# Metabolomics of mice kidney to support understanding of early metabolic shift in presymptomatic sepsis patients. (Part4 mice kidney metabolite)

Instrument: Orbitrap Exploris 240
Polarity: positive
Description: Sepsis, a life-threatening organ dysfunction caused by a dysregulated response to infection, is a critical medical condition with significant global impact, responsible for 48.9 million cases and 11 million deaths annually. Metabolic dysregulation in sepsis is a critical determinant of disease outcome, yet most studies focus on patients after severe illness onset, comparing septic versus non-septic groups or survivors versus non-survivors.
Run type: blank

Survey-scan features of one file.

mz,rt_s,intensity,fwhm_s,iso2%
119.085,638,6.6e4,19,-
73.969,638,6.6e4,8,-
609.881,638,5.8e4,6,-
143.107,638,5.4e4,5,-
143.070,638,5.4e4,7,-
188.128,638,2.4e5,6,-
303.253,638,1.9e5,5,-
352.246,638,1.4e5,5,-
135.080,638,1.1e5,11,-
771.477,638,9.1e4,5,-
237.185,638,8.5e4,9,-
535.336,638,7.7e4,28,-
127.075,638,7.5e4,5,-
422.311,638,7.3e4,18,-
67.054,638,7.1e4,12,-
325.235,639,4.6e5,5,-
173.117,639,2.3e5,6,-
469.393,639,1.4e5,7,-
154.123,639,7.3e4,10,-
210.110,639,6.7e4,8,-
139.075,639,6.4e4,7,-
242.248,639,5.9e4,3,-
97.101,640,8.5e4,19,-
521.773,640,6.2e4,3,-
87.084,640,2.2e5,22,-
749.463,640,1.4e5,5,-
135.102,640,7.5e4,13,-
244.227,640,5.8e4,7,-
336.311,640,5.8e4,5,-
318.264,641,7.2e4,11,-
440.869,641,7.1e4,9,-
601.375,641,6.6e4,4,-
532.710,641,6.4e4,7,-
727.450,642,2.3e5,5,-
472.781,642,6.8e4,6,-
158.118,642,6.5e4,7,-
732.547,642,2.3e5,5,-
457.350,642,9.8e4,3,-
559.289,642,7.9e4,3,-
467.301,642,6.0e4,7,-
